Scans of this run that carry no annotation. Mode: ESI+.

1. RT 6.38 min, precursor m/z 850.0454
#m/e,intensity
184.077,18
242.947,6
242.983,5
250.913,6
255.093,9
258.916,9
267.270,7
278.129,7
286.070,8
319.946,8
320.907,6
342.913,5
359.948,12
375.193,6
413.998,11
422.231,5
426.199,6
434.945,6
477.492,6
480.083,7
506.392,6
526.001,10
535.015,10
569.984,5
604.439,5
619.031,6
635.965,6
645.347,6
655.949,5
716.221,6
762.457,6
779.198,6
807.996,100
809.003,5
838.855,6
850.053,22

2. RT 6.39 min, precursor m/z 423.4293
#m/e,intensity
101.077,4
123.118,9
181.122,6
184.073,5
188.078,4
219.073,7
227.032,3
254.076,6
257.092,4
263.247,3
269.011,3
295.143,4
297.082,4
307.186,8
324.826,3
326.257,4
333.034,5
338.186,3
339.208,7
340.277,4
354.850,5
356.680,4
363.317,5
377.980,3
379.902,5
384.199,5
399.206,4
404.161,3
405.046,3
405.266,6
407.329,4
416.812,5
417.765,3
421.195,4
421.268,4
423.429,100

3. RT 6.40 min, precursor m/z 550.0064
#m/e,intensity
115.961,100
133.969,22
166.935,32
206.934,35
229.117,22
236.153,26
249.004,30
250.907,35
254.992,24
265.167,24
271.152,35
327.972,27
361.132,23
362.217,36
378.268,25
384.213,29
433.027,27
438.123,44
441.466,30
449.138,39
451.952,30
452.887,44
465.237,41
473.069,22
486.979,30
494.343,22
496.478,34
512.291,24
523.968,34
526.997,68
529.166,39
531.018,28
537.995,45
539.011,32
546.252,23
547.342,24

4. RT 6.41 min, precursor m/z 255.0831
#m/e,intensity
81.069,45
131.980,20
145.120,39
149.123,6
158.929,20
167.140,31
169.192,24
174.137,6
178.098,34
181.158,40
194.945,18
212.236,34
213.037,82
214.060,25
214.917,18
217.192,27
219.211,12
237.185,25
239.192,27
255.080,100

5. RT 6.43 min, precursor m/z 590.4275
#m/e,intensity
133.086,32
163.114,19
165.091,20
198.845,15
199.042,14
204.001,17
211.018,22
230.992,15
247.164,17
252.108,21
262.998,22
274.864,15
281.238,10
291.070,11
293.207,14
297.241,11
308.164,16
311.250,13
313.205,14
324.108,12
328.210,13
335.222,11
371.203,16
411.168,18
419.985,11
445.053,15
447.816,17
463.964,22
489.091,11
497.306,16
526.199,13
527.136,14
530.367,14
573.400,39
575.398,12
590.420,100

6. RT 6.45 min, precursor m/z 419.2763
#m/e,intensity
122.986,9
175.017,4
176.957,12
184.071,7
185.118,6
207.091,4
223.963,10
226.990,8
289.182,7
298.158,9
313.998,4
321.145,7
341.997,7
350.184,3
354.196,5
359.206,4
367.229,6
372.359,4
377.208,5
378.852,5
380.172,8
395.124,8
399.175,5
400.362,2
412.797,4
417.241,6
419.275,100

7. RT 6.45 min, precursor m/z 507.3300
#m/e,intensity
139.926,12
155.020,3
155.066,9
193.982,6
221.128,8
228.120,8
235.044,6
241.961,9
245.077,8
260.060,6
269.130,6
274.012,7
283.936,6
313.942,11
321.253,11
349.158,9
361.237,6
372.878,8
386.778,5
407.164,6
408.186,4
414.874,8
415.174,8
422.237,7
426.114,5
431.270,7
436.149,8
446.880,5
459.170,10
465.656,8
470.065,2
483.795,7
492.228,8
504.308,8
504.342,7
507.329,100

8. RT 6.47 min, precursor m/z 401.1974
#m/e,intensity
102.064,6
103.023,7
163.149,6
170.967,11
183.873,6
194.936,8
222.154,6
225.103,7
232.832,5
267.261,7
273.121,6
279.241,6
281.269,5
283.945,4
311.294,16
316.165,1
326.106,6
341.279,8
342.182,5
353.159,4
355.219,7
358.745,10
359.283,3
359.942,5
381.353,8
383.047,7
384.214,5
392.844,6
399.239,3
399.290,5
399.334,7
401.198,100

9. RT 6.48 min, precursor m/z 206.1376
#m/e,intensity
91.054,13
124.089,7
147.078,17
189.135,9
206.138,100

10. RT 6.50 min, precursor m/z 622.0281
#m/e,intensity
107.964,3
166.072,5
176.963,3
184.073,3
204.973,5
205.924,4
209.950,4
232.148,3
236.981,5
239.138,4
263.025,3
267.139,4
274.931,7
287.940,4
288.927,4
289.947,3
321.236,15
322.242,9
334.168,3
351.960,6
355.171,3
388.311,3
415.978,8
416.977,3
427.814,4
433.220,5
445.209,3
475.986,3
519.992,4
539.998,12
557.997,7
558.019,6
591.676,3
604.191,3
613.340,3
622.031,100

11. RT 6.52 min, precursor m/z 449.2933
#m/e,intensity
97.102,20
105.001,27
129.934,19
141.091,97
152.054,12
176.979,16
184.085,20
191.990,13
219.126,14
242.217,19
242.231,17
248.916,17
273.194,15
275.090,21
281.107,15
295.035,13
308.254,14
315.261,17
317.140,12
318.813,12
322.247,17
342.891,15
346.200,14
347.123,16
349.832,12
361.211,17
363.219,100
364.231,14
364.824,16
388.207,14
401.216,14
405.820,21
420.782,17
439.820,16
446.177,13
447.092,16

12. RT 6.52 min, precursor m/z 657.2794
#m/e,intensity
95.049,9
137.003,6
177.084,10
207.100,7
209.084,5
213.022,5
213.146,5
215.062,8
235.111,5
251.020,10
265.188,6
268.004,5
268.047,13
283.173,6
286.052,58
287.970,6
297.007,7
343.238,5
355.211,8
386.690,6
404.291,5
449.532,7
452.326,7
454.240,100
455.249,21
456.235,8
458.956,5
469.259,5
471.246,5
512.326,7
516.162,6
552.205,5
612.958,4
628.633,5
632.862,5
655.274,5

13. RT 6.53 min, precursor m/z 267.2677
#m/e,intensity
96.086,55
97.101,42
99.118,100
109.100,65
124.010,53
125.130,84
127.146,89
179.183,65
208.179,44
229.127,54
250.263,74
250.877,26

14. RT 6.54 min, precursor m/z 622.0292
#m/e,intensity
103.073,3
184.074,5
194.053,3
207.094,4
225.110,3
226.926,3
234.119,3
254.925,3
255.044,3
261.900,3
283.854,7
287.955,3
289.212,3
317.216,3
321.237,10
322.246,5
331.952,11
349.967,4
351.212,3
362.992,3
369.159,3
383.228,3
386.971,5
391.975,4
393.979,4
403.184,3
413.946,3
413.985,3
418.736,3
457.022,3
475.431,3
478.297,3
540.000,7
541.014,3
558.018,4
622.028,100

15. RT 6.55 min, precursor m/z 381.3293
#m/e,intensity
111.041,2
118.002,3
127.028,3
145.041,3
146.041,1
165.164,2
172.114,1
210.049,2
212.966,2
228.112,2
240.918,2
253.255,3
259.288,1
264.268,3
298.180,2
299.074,2
315.199,2
321.231,1
321.276,2
340.775,1
347.295,6
353.206,2
357.134,1
363.264,2
363.315,5
369.708,2
373.235,2
378.964,1
379.174,1
379.279,2
381.328,100

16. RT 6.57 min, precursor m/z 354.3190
#m/e,intensity
77.005,25
121.949,9
123.122,23
127.095,19
163.153,20
183.135,22
195.068,21
197.184,7
228.120,22
260.032,11
277.908,22
279.049,9
295.193,18
299.196,11
307.166,19
307.250,8
311.247,10
313.291,10
314.291,16
319.297,16
331.301,100
332.213,19
336.300,17
339.276,22
342.315,6
352.105,15
354.315,33

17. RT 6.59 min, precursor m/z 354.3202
#m/e,intensity
83.102,4
101.040,18
113.976,12
135.048,19
148.081,15
165.116,32
173.127,18
176.952,16
193.109,22
197.161,4
232.183,14
240.243,27
249.936,19
265.193,20
277.217,18
278.244,14
311.264,30
311.918,30
314.297,28
319.305,10
331.306,63
332.205,5
332.306,15
337.048,6
337.259,18
339.286,14
344.182,24
352.348,21
354.318,100

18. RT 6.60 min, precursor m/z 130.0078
#m/e,intensity
88.911,5
106.991,15
108.965,17
130.007,100

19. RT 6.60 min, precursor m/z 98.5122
#m/e,intensity
83.001,90
97.009,100

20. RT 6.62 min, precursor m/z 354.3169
#m/e,intensity
77.015,50
85.104,68
123.042,62
161.020,69
163.010,42
164.986,56
180.063,35
190.992,49
199.187,42
208.984,48
243.181,68
251.281,57
281.174,45
289.833,49
295.276,47
312.281,39
313.192,44
319.290,7
331.308,84
332.014,25
332.304,38
333.229,30
335.250,20
336.185,11
337.279,100

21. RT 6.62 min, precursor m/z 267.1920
#m/e,intensity
81.071,15
83.084,16
85.102,29
95.083,12
96.089,22
98.985,11
106.007,5
109.105,52
137.133,26
156.061,4
173.129,14
185.189,14
191.185,15
195.063,15
237.040,18
239.130,21
244.006,17
249.153,13
251.788,4
267.194,100

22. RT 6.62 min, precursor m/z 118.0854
#m/e,intensity
116.975,11
117.067,7
117.092,10
118.086,100

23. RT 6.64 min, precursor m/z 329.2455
#m/e,intensity
95.061,6
97.023,8
121.013,4
129.076,3
131.049,9
135.046,4
137.002,9
138.998,5
147.081,8
171.011,4
178.988,6
185.091,10
200.866,6
205.104,21
207.810,5
223.139,5
224.123,5
235.915,9
239.116,5
246.796,2
256.288,5
264.870,3
273.111,7
280.144,7
285.227,6
289.206,10
307.208,15
308.234,7
308.901,2
311.276,10
318.137,4
327.160,2
329.244,100

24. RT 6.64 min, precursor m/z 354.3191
#m/e,intensity
77.007,22
99.064,30
99.083,20
113.080,18
140.111,20
143.857,11
184.067,14
187.148,19
212.200,16
219.171,17
255.140,23
264.262,13
272.865,17
282.136,16
285.178,21
287.144,53
288.138,23
290.944,17
296.014,9
303.280,13
309.154,21
313.293,21
331.307,78
332.294,14
335.358,10
337.215,17
339.275,24
350.317,23
352.238,18
354.321,100

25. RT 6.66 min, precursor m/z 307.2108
#m/e,intensity
87.043,18
120.995,6
121.014,21
123.119,13
159.960,18
171.012,10
179.140,12
199.142,15
207.801,3
219.207,15
223.118,13
233.180,12
234.993,9
251.090,2
267.854,18
289.201,27
305.243,52
305.274,18
305.306,10
307.211,100

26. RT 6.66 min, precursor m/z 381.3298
#m/e,intensity
111.038,7
129.045,3
136.047,7
145.042,7
157.137,4
165.015,3
174.004,3
184.076,7
194.055,4
195.041,6
217.064,3
232.860,1
236.172,3
265.986,4
281.200,2
282.993,2
284.938,4
295.235,3
311.146,4
321.254,4
327.182,4
340.208,4
347.176,2
356.176,3
356.226,2
361.224,3
363.318,13
364.325,2
379.167,3
379.248,8
379.291,2
381.331,100

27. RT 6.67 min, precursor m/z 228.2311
#m/e,intensity
136.972,35
145.932,49
145.970,41
161.965,46
181.953,49
186.961,100
187.996,61
211.122,23
225.984,41

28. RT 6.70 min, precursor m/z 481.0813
#m/e,intensity
127.115,11
135.064,33
153.072,30
197.076,46
215.090,24
216.084,13
277.991,11
325.991,15
339.157,14
343.000,40
343.995,21
344.976,54
345.977,12
361.007,27
364.981,12
366.002,11
372.985,11
387.004,37
387.928,9
388.001,38
388.988,15
403.040,19
404.038,12
405.012,100
406.004,29
407.007,17
421.046,57
422.050,16
423.035,18
424.049,9
446.031,11
464.810,10
465.064,18
465.291,10
466.047,13
481.077,23

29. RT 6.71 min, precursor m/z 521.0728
#m/e,intensity
101.070,5
123.078,5
135.063,12
135.114,4
137.045,6
226.945,5
237.998,4
260.169,5
263.958,4
279.011,5
281.214,11
308.896,5
319.231,5
321.021,4
328.965,10
347.963,4
357.955,5
363.001,5
373.040,7
387.009,6
406.013,8
407.005,5
408.009,4
447.056,5
466.046,5
481.080,5
482.089,8
482.265,4
483.084,6
484.077,5
502.767,5
503.540,6
504.109,4
509.076,5
518.308,6
521.074,100

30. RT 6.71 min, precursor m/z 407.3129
#m/e,intensity
89.062,10
93.071,21
167.108,18
169.052,14
170.994,12
184.074,100
184.802,9
185.075,19
190.929,14
213.163,18
237.034,10
264.268,20
280.997,14
325.202,10
329.195,16
333.222,11
358.011,5
359.799,10
367.147,19
369.133,10
369.303,16
383.180,19
390.177,21
399.343,17
399.936,19
401.149,23
405.289,16
405.330,14
405.384,9
407.311,14

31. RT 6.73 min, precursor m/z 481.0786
#m/e,intensity
99.119,16
135.063,75
136.065,30
153.072,41
167.077,19
197.076,67
215.091,55
227.925,16
308.955,19
334.211,22
335.183,17
342.999,40
343.993,14
344.973,25
345.973,27
346.000,14
361.006,34
362.977,14
363.019,14
363.990,20
370.965,13
387.005,100
388.004,68
403.042,14
405.020,90
406.027,37
407.015,31
420.943,16
421.043,97
422.047,15
423.022,50
425.019,20
439.133,17
449.011,20
465.058,25
466.049,16

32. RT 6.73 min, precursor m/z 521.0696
#m/e,intensity
125.099,17
183.076,15
197.083,14
202.020,17
226.104,8
228.119,8
233.108,12
236.901,16
254.084,9
274.100,16
307.067,14
361.033,18
362.040,9
367.137,9
387.007,11
389.080,15
394.144,16
412.319,23
413.114,8
421.042,13
421.080,10
423.041,25
425.413,6
438.920,7
459.822,15
466.062,11
474.187,10
482.088,8
483.031,10
483.072,8
483.146,6
485.053,13
503.185,10
505.225,12
519.316,26
521.076,100

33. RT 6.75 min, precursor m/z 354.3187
#m/e,intensity
99.116,35
107.016,24
111.115,42
117.085,12
127.100,29
135.119,18
147.104,30
159.115,18
169.057,24
198.128,31
203.888,22
219.171,26
258.096,28
284.846,15
295.278,54
307.106,10
313.205,20
313.234,16
313.298,61
331.297,100
332.299,20
332.333,34
336.298,23
337.276,27
337.304,57
354.318,90

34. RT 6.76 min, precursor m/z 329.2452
#m/e,intensity
77.005,17
121.013,45
123.119,16
131.086,16
137.011,21
139.158,13
154.004,11
171.013,17
205.107,15
208.213,7
212.859,10
223.114,7
223.186,8
224.119,10
237.130,29
239.106,10
241.135,22
245.103,8
251.214,14
262.022,7
268.169,8
269.285,11
271.052,8
271.123,10
275.158,6
288.913,9
289.215,13
292.311,10
293.221,16
302.250,10
307.209,100
309.215,10
311.277,10
315.173,41
327.273,15
329.249,19

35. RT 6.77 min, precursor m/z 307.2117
#m/e,intensity
107.069,6
121.012,31
122.014,4
123.120,4
137.020,7
140.022,7
149.025,5
153.002,9
155.020,10
167.139,3
171.010,5
205.107,5
220.902,4
223.116,8
224.118,10
235.885,5
239.111,6
240.111,7
243.121,5
246.134,3
261.240,6
269.281,6
282.936,3
284.105,4
289.194,13
289.249,7
290.151,4
305.154,5
305.246,14
307.213,100

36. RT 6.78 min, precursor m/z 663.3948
#m/e,intensity
171.043,28
179.000,20
180.977,19
184.078,17
221.089,23
248.977,19
254.248,17
265.255,26
307.192,21
309.085,18
313.151,17
329.206,23
335.271,29
343.189,100
351.306,19
353.067,20
354.200,18
371.292,18
376.309,18
391.296,23
397.255,21
421.103,22
478.297,37
485.889,18
491.142,21
494.552,17
501.289,18
517.349,24
543.399,31
573.031,17
577.225,17
588.611,29
610.856,18
625.588,20
643.631,23
644.592,17

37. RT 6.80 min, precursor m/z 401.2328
#m/e,intensity
100.073,4
107.961,4
113.153,5
141.052,5
142.082,5
173.960,5
174.963,6
184.073,15
213.034,5
214.135,6
217.153,8
264.268,8
281.269,5
282.063,4
283.083,4
306.065,4
313.070,5
320.891,4
336.101,7
340.262,7
348.219,3
351.277,8
358.991,5
371.205,5
380.294,5
382.370,6
387.307,2
388.241,5
399.130,5
399.249,5
399.302,2
399.373,7
401.234,100

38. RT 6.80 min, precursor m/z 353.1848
#m/e,intensity
101.044,26
115.053,22
173.129,17
177.165,12
215.084,15
223.205,21
239.249,6
254.253,20
264.281,15
287.091,15
287.827,13
289.887,5
295.302,13
310.365,21
312.169,17
313.260,28
313.290,25
314.088,17
314.213,25
317.281,8
331.309,33
333.276,19
333.326,14
335.271,18
335.298,52
335.884,12
336.315,28
337.158,40
338.152,5
351.294,21
353.190,100

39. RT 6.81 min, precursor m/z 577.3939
#m/e,intensity
166.134,49
172.942,34
198.116,31
224.984,39
225.998,100
240.987,40
241.983,40
255.006,53
258.993,41
261.164,32
284.929,30
307.255,67
308.934,30
309.081,41
309.272,55
325.080,36
326.081,65
393.194,34
424.175,31
429.129,30
438.111,39
453.778,47
455.153,32
477.262,35
491.150,31
495.266,62
502.402,32
510.304,40
511.314,33
523.300,51
531.905,37
538.688,34
555.148,30
574.393,30
575.361,31
575.403,71

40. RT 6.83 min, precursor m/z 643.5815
#m/e,intensity
113.064,9
121.014,20
137.006,14
153.000,18
162.051,13
184.069,11
192.999,10
194.030,8
214.983,26
220.845,8
288.017,8
301.119,7
303.246,9
313.198,9
321.231,7
324.993,7
337.099,7
341.209,10
341.246,10
354.232,8
365.133,8
374.300,18
383.281,13
391.300,14
391.332,9
393.292,19
399.218,13
425.896,12
479.153,7
543.628,10
554.276,10
573.301,9
580.866,13
601.490,15
602.092,11
643.587,100

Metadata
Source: Homo sapiens
Mass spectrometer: maXis
Sample: material: saliva; method: C18 reverse phase, ESI positive, maXis; extract: methanol-water (4:1); dentition stage: Mixed; clinical group: severe dental caries
Dataset: Children Saliva
